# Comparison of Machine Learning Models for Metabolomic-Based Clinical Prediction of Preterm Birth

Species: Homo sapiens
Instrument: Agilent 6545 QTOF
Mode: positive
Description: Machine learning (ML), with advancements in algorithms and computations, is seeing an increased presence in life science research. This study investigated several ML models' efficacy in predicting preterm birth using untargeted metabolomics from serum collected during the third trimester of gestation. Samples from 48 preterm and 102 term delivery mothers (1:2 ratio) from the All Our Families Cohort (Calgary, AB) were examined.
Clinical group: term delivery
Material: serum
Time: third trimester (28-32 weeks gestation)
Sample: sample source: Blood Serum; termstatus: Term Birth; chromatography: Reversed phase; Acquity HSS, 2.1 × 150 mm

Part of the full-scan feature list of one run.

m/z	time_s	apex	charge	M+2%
307.223	519	4.6e2	-	-
350.986	519	1.8e3	-	-
571.354	519	7.4e2	2	-
593.870	519	5.0e2	-	-
348.989	519	1.7e3	-	-
239.125	519	8.0e2	-	-
261.145	519	6.2e2	-	-
317.135	519	5.5e2	-	-
329.004	519	5.3e2	-	-
352.984	519	4.9e2	-	-
289.177	520	6.3e2	-	-
373.255	520	1.2e3	1	-
269.172	521	3.4e3	-	-
447.273	521	1.0e3	-	-
469.287	521	8.2e2	2	-
255.195	521	6.9e2	-	-
221.151	521	2.3e3	-	-
549.343	521	7.6e2	-	-
271.189	521	6.0e2	-	-
345.202	522	5.8e2	-	-
257.174	522	8.3e2	-	-
184.591	522	7.1e2	-	-
237.184	522	5.0e2	-	-
333.202	522	4.5e2	-	-
425.260	522	9.4e2	2	-
517.276	522	7.6e2	-	-
258.279	522	6.3e2	-	-
200.106	523	8.8e2	-	-
549.843	523	5.2e2	-	-
343.247	523	2.1e3	1	-
361.257	523	2.0e3	1	-
664.422	523	8.5e2	-	-
403.248	523	1.3e3	-	-
447.776	523	5.8e2	-	-
265.140	524	1.3e3	-	-
293.135	524	9.0e2	-	-
324.216	524	6.0e2	-	-
341.156	524	4.7e2	-	-
363.177	524	1.6e3	1	-
527.328	524	7.4e2	2	-
235.166	524	1.5e3	-	-
195.583	524	8.6e2	-	-
304.299	524	7.4e2	-	-
179.106	524	6.9e2	-	-
381.234	526	1.3e3	2	-
188.070	526	7.1e2	-	-
217.121	526	4.6e2	-	-
263.158	526	5.2e2	-	-
403.749	527	5.9e2	-	-
329.229	527	3.1e3	1	-
739.479	527	7.1e2	-	-
359.221	528	4.8e2	-	-
367.172	528	4.6e2	-	-
398.240	528	2.1e3	1	-
407.182	528	6.1e2	-	-
313.164	528	4.6e2	-	-
468.307	529	9.0e2	-	-
295.152	529	5.6e2	-	-
351.215	529	5.2e2	-	-
386.252	529	4.9e2	-	-
505.316	529	6.5e2	2	-
426.299	529	4.7e2	-	-
483.302	529	5.1e2	-	-
331.141	529	6.5e2	-	-
163.586	530	1.8e3	2	-
357.202	530	7.8e2	-	-
415.210	530	5.9e2	-	-
431.260	530	5.5e2	-	-
696.456	530	4.7e2	-	-
453.245	530	6.9e2	-	-
777.393	530	4.5e2	-	-
279.156	530	8.4e2	-	-
233.587	531	1.8e3	2	-
339.213	531	1.2e3	-	-
160.562	531	1.0e3	-	-
254.100	531	9.5e2	-	-
432.250	531	5.8e2	-	-
291.192	531	5.3e2	-	-
795.358	531	5.3e2	-	-
172.169	531	2.7e3	-	-
695.454	531	1.5e3	-	-
181.076	531	8.3e2	-	-
234.148	531	7.8e2	-	-
425.148	531	6.4e2	-	-
404.219	531	6.4e2	-	-
309.165	532	5.0e2	-	-
651.428	533	2.3e3	1	-
564.347	534	5.0e2	-	-
319.187	535	1.9e3	1	-
157.083	535	6.9e2	-	-
363.177	535	6.7e2	-	-
283.159	535	5.2e2	-	-
409.215	535	4.9e2	-	-
325.161	535	2.2e3	1	-
317.171	535	8.5e2	-	-
296.161	535	7.9e2	-	-
351.177	535	7.7e2	-	-
267.156	535	5.9e2	-	-
323.146	536	2.6e3	1	-
341.156	536	2.1e3	-	-
285.107	536	1.7e3	-	-
569.328	536	1.3e3	1	-
608.404	536	7.5e2	-	-
244.129	536	7.1e2	-	-
411.205	536	2.7e3	1	-
247.167	536	2.5e3	-	-
271.086	536	2.1e3	1	22
299.080	536	1.9e3	1	-
251.198	536	1.7e3	-	-
278.208	536	1.3e3	-	-
238.111	536	1.2e3	-	-
297.110	536	9.1e2	-	-
281.208	536	9.1e2	-	-
226.951	536	8.9e2	-	-
285.146	536	8.7e2	-	-
90.976	536	7.5e2	-	-
203.103	536	7.0e2	-	-
542.332	536	7.0e2	2	-
243.090	536	6.2e2	-	-
289.138	536	5.7e2	-	-
254.084	536	5.7e2	-	-
644.401	536	4.6e2	2	-
284.117	536	4.6e2	-	-
497.271	536	2.9e3	1	-
197.084	536	7.0e2	-	-
295.111	536	6.6e2	-	-
241.177	537	2.1e3	-	-
333.166	537	6.5e2	-	-
323.182	537	5.3e2	-	-
353.193	537	4.9e2	-	-
607.401	537	3.1e3	-	-
465.244	537	6.9e2	-	-
380.255	537	6.6e2	-	-
645.323	537	1.3e3	1	-
331.148	537	6.7e2	-	-
623.341	538	9.4e2	-	-
602.445	538	5.5e2	-	-
209.189	538	1.5e3	-	-
395.229	539	8.8e2	-	-
191.179	539	5.3e2	-	-
261.145	539	5.1e2	-	-
518.324	539	4.9e2	-	-
135.080	539	7.0e2	-	-
281.138	539	7.0e2	-	-
622.388	539	5.3e2	2	-
517.843	539	4.7e2	-	-
330.336	539	4.5e2	-	-
494.253	539	2.4e3	1	-
119.086	539	1.9e3	-	-
520.321	539	9.6e2	2	-
867.368	539	4.8e2	-	-
514.315	540	1.3e3	1	-
227.083	540	1.2e3	2	-
846.439	540	7.0e2	1	-
558.420	540	6.5e2	-	-
473.264	540	5.5e2	-	-
234.148	540	2.6e3	1	-
247.596	540	6.3e2	-	-
295.189	540	1.2e3	-	-
188.143	540	7.2e2	-	-
285.203	540	5.3e2	-	-
495.830	541	5.2e2	-	-
490.289	541	2.3e3	1	-
253.631	541	1.7e3	2	-
600.376	541	5.6e2	2	-
297.240	541	5.2e2	-	-
321.203	541	4.9e2	-	-
498.308	541	1.3e3	-	-
187.586	541	5.8e2	-	-
569.328	542	4.9e2	-	-
186.186	542	7.6e2	-	-
255.193	542	4.6e2	-	-
476.294	543	1.8e3	2	-
498.810	543	7.2e2	-	-
239.163	543	5.4e2	-	-
212.201	543	5.4e2	-	-
329.229	544	4.8e2	-	-
224.143	544	1.5e3	-	-
473.817	544	7.1e2	-	-
122.096	545	1.9e3	-	-
619.401	545	7.6e2	-	-
183.175	545	4.6e2	-	-
121.088	545	1.8e3	-	-
547.344	545	8.7e2	-	-
451.163	545	6.1e2	-	-
134.096	545	6.1e2	-	-
578.362	545	5.7e2	-	-
279.193	545	1.1e3	-	-
251.163	546	1.1e3	-	-
473.145	546	7.8e2	-	-
275.161	546	1.0e3	-	-
269.078	546	6.9e2	-	-
405.224	547	5.4e2	-	-
451.803	547	8.1e2	2	-
514.394	547	7.2e2	-	-
335.218	547	6.2e2	-	-
454.783	547	1.0e3	-	-
323.146	548	1.9e3	1	-
307.224	548	1.3e3	-	-
276.195	548	1.3e3	-	-
556.349	548	4.5e2	2	-
454.282	549	2.1e3	1	-
429.791	549	9.3e2	-	-
266.638	549	4.6e2	-	-
494.323	549	1.3e3	1	-
329.207	549	7.2e2	-	-
516.305	549	6.2e2	-	-
445.198	549	5.1e2	-	-
255.156	549	4.5e2	-	-
278.639	550	1.2e3	2	-
411.198	550	7.6e2	-	-
425.214	550	6.2e2	-	-
637.393	550	4.7e2	-	-
432.268	550	2.6e3	2	-
540.304	550	1.3e3	1	-
335.161	550	3.1e3	1	10
495.190	551	1.3e3	-	-
470.367	551	5.8e2	-	-
564.305	552	9.1e2	-	-
512.216	552	7.2e2	-	-
542.323	552	3.3e3	1	-
324.141	552	1.4e3	-	-
365.171	552	1.3e3	1	-
290.638	552	9.6e2	2	-
445.278	553	8.8e2	-	-
235.166	553	6.6e2	-	-
242.117	553	9.2e2	-	-
797.521	553	8.0e2	1	-
337.234	553	7.3e2	-	-
722.464	553	5.4e2	-	-
319.187	554	1.8e3	1	-
356.279	554	4.6e2	-	-
410.255	554	2.8e3	2	-
615.381	554	6.1e2	-	-
397.255	555	1.3e3	-	-
593.367	555	1.0e3	-	-
317.171	555	5.4e2	-	-
511.287	555	5.3e2	-	-
278.175	555	4.7e2	-	-
439.229	556	1.3e3	-	-
407.778	556	7.4e2	-	-
593.869	556	5.7e2	-	-
244.227	556	6.0e2	-	-
452.275	556	4.9e2	-	-
219.174	557	4.9e2	-	-
388.243	557	2.4e3	2	-
753.495	557	1.6e3	1	-
305.208	557	2.0e3	-	-
279.098	557	1.8e3	-	-
153.591	557	4.6e2	-	-
277.141	558	5.2e2	-	-
325.198	558	2.2e3	1	-
547.365	558	5.2e2	-	-
571.355	559	1.2e3	2	-
432.300	559	5.8e2	-	-
546.864	559	7.6e2	-	-
568.877	559	5.8e2	-	-
431.297	560	2.5e3	-	-
679.459	560	2.6e3	1	-
266.639	561	3.2e3	2	-
383.166	561	7.5e2	-	-
279.156	561	5.3e2	-	-
321.202	561	5.3e2	-	-
261.182	561	5.0e2	-	-
524.851	561	8.7e2	-	-
704.513	561	5.4e2	-	-
709.469	562	3.3e3	1	-
549.341	562	1.8e3	2	-
365.171	562	1.0e3	1	-
366.229	562	8.2e2	-	-
335.161	562	3.1e3	1	-
269.136	562	4.9e2	-	-
511.287	563	5.1e2	-	-
453.166	563	4.8e2	-	-
415.210	563	9.8e2	1	-
231.158	563	4.9e2	-	-
353.229	564	5.2e2	-	-
527.329	564	2.6e3	2	-
170.096	565	6.9e2	-	-
525.353	565	5.5e2	-	-
439.265	565	5.0e2	-	-
265.213	565	4.9e2	-	-
291.156	566	1.4e3	-	-
439.229	566	1.3e3	-	-
178.088	566	1.3e3	-	-
502.838	566	1.2e3	-	-
421.117	566	5.6e2	-	-
298.177	566	2.7e3	1	-
336.195	566	2.5e3	2	-
259.168	566	2.0e3	1	-
401.174	566	1.8e3	1	-
360.147	566	1.3e3	-	-
227.101	566	8.7e2	-	-
228.101	566	8.6e2	2	-
231.174	566	6.8e2	-	-
660.487	566	6.7e2	-	-
434.149	566	6.1e2	-	-
229.099	566	4.6e2	-	-
366.164	566	3.0e3	1	-
220.133	566	1.7e3	-	-
551.383	566	1.4e3	1	-
573.364	566	1.2e3	1	-
393.122	566	6.8e2	-	-
418.163	566	5.6e2	-	-
315.682	566	5.6e2	-	-
157.575	566	5.1e2	-	-
417.146	566	4.7e2	-	-
419.148	566	4.6e2	-	-
248.200	566	4.5e2	-	-
666.445	567	1.4e3	-	-
217.158	567	1.3e3	-	-
234.185	567	8.2e2	-	-
329.207	567	7.4e2	-	-
367.208	567	7.2e2	-	-
453.276	567	6.6e2	2	-
325.175	567	6.0e2	-	-
485.145	567	2.7e3	1	-
463.163	567	4.7e2	-	-
305.208	567	1.4e3	-	-
332.331	567	6.2e2	-	-
478.291	568	7.7e2	-	-
472.311	568	5.4e2	-	-
505.315	569	3.2e3	2	-
337.104	569	2.1e3	1	-
387.270	569	7.1e2	-	-
480.825	569	1.4e3	-	-
295.187	569	1.4e3	-	-
277.177	569	6.0e2	-	-
503.339	570	7.4e2	-	-
319.224	570	6.3e2	-	-
249.182	570	3.2e3	-	-
359.218	570	1.4e3	1	-
481.326	570	7.7e2	-	-
506.319	570	6.0e2	-	-
317.171	570	5.5e2	-	-
310.157	571	6.0e2	-	-
332.138	571	1.8e3	1	31
215.582	571	8.3e2	-	-
502.292	571	5.9e2	-	-
341.208	571	1.0e3	-	-
715.236	571	5.3e2	-	-
372.109	572	5.2e2	-	-
350.127	572	4.9e2	-	-
483.804	572	1.7e3	-	-
279.156	572	8.9e2	-	-
616.461	572	7.3e2	-	-
288.633	572	5.7e2	-	-
287.633	572	5.2e2	-	-
644.401	573	8.4e2	2	-
325.162	573	5.0e2	-	-
92.503	573	4.9e2	-	-
423.198	573	5.8e2	-	-
482.323	574	1.6e3	-	-
209.153	574	7.9e2	-	-
200.201	574	5.8e2	-	-
357.278	574	9.0e2	-	-
504.304	574	7.8e2	-	-
383.166	574	6.6e2	-	-
568.337	574	5.3e2	-	-
566.320	575	1.6e3	1	-
373.197	575	5.0e2	-	-
458.812	575	1.5e3	-	-
622.890	575	7.6e2	-	-
450.298	575	5.9e2	-	-
260.639	575	5.0e2	-	-
291.647	575	1.3e3	2	-
377.192	576	6.1e2	-	-
461.791	576	2.0e3	-	-
459.313	576	8.0e2	-	-
622.389	576	1.3e3	-	-
347.161	576	1.0e3	-	-
899.589	576	4.8e2	-	-
440.280	577	5.7e2	-	-
619.911	577	5.0e2	-	-
485.310	578	5.4e2	-	-
285.101	578	6.7e2	-	-
481.277	578	5.8e2	-	-
313.096	578	5.8e2	-	-
600.877	578	1.1e3	-	-
359.218	578	1.0e3	-	-
363.177	578	8.5e2	-	-
572.435	578	7.8e2	-	-
548.274	578	5.8e2	-	-
311.126	578	5.5e2	-	-
677.443	578	4.9e2	-	-
453.245	579	3.0e3	1	-
500.273	579	1.8e3	-	-
367.172	579	5.3e2	-	-
282.623	579	5.0e2	-	-
291.231	579	2.0e3	1	-
258.623	579	1.2e3	2	-
335.218	579	7.3e2	-	-
123.044	579	5.5e2	-	-
335.181	579	5.2e2	-	-
600.376	579	1.8e3	-	-
436.799	579	1.5e3	-	-
179.107	579	1.3e3	-	-
235.168	579	6.2e2	-	-
605.385	579	5.8e2	-	-
291.192	579	5.1e2	-	-
